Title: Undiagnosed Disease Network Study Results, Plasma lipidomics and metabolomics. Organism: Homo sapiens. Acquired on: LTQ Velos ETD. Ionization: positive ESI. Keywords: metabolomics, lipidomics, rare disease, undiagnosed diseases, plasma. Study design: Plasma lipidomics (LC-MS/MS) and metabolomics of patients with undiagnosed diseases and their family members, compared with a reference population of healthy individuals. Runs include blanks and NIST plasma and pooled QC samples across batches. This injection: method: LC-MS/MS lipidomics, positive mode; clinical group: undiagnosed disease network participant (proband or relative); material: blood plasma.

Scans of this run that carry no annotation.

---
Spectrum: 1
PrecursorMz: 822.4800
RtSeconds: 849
mz: [386.2375,518.4182,548.2748,604.3497,737.2856,762.5261,763.6365,766.5402,804.6212,805.7942]
intensity: [71,42,30,999,30,73,42,478,42,44]

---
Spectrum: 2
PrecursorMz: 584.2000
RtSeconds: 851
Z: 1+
mz: [237.0912,238.0753,239.0917,313.1542,371.1767,372.1926,373.1487,533.5159,534.4065,535.2128]
intensity: [211,88,146,24,20,19,48,33,166,999]

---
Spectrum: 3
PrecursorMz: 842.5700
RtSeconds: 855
mz: [388.1471,479.1479,480.2600,744.1451,757.0430,758.2826,782.6768,783.6050,824.5897,825.4557]
intensity: [378,999,702,383,518,407,411,668,889,660]

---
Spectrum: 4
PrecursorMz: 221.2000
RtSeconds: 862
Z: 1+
mz: [99.0995,109.0337,125.0413,133.0057,159.1263,160.9289,163.1432,164.0760,179.1951,203.1125]
intensity: [54,114,106,150,85,223,133,44,178,999]

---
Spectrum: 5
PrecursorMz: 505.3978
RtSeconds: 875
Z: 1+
mz: [407.4474,417.1288,431.3459,445.3910,447.3593,470.3461,487.3917,488.4073,496.9500,505.3950]
intensity: [98,170,131,150,182,139,875,245,999,545]

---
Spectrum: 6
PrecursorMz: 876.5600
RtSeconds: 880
mz: [577.0871,577.7387,603.7157,791.5758,817.5869,832.9088,840.8036,858.7199,859.7983,862.7102]
intensity: [126,418,345,142,396,204,129,323,999,144]

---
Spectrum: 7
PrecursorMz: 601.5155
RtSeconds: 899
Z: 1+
mz: [163.0681,245.1538,247.2074,263.2639,265.1927,319.2253,321.2336,345.2451,527.4727,601.5101]
intensity: [68,64,71,259,363,317,92,92,95,999]

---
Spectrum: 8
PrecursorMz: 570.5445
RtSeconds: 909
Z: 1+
mz: [121.0299,135.0058,137.0501,149.0534,225.1512,254.2723,272.2966,328.3481,496.5448,553.4573]
intensity: [50,92,55,55,460,198,999,130,117,89]

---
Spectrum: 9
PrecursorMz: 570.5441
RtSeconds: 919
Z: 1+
mz: [134.9768,137.0030,149.0432,225.1428,254.2386,271.2854,272.2447,328.2907,496.5091,553.4042]
intensity: [78,45,50,458,206,78,999,133,127,75]

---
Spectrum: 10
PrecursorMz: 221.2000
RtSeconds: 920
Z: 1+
mz: [95.1013,151.1176,161.1342,163.1906,165.2069,175.1264,179.0774,193.1522,203.1322,204.1390]
intensity: [127,134,447,198,209,478,323,218,999,217]

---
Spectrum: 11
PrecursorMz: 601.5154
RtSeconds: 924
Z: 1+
mz: [163.0238,239.1793,263.1921,265.1782,271.1555,289.1898,313.2096,319.2132,345.2414,601.5125]
intensity: [101,139,91,93,95,140,104,113,580,999]

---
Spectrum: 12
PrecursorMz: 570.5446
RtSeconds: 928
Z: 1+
mz: [135.0336,149.0457,225.1628,254.3077,271.3011,272.2990,328.3486,496.5761,514.3225,553.5446]
intensity: [107,57,456,192,85,999,141,152,192,73]
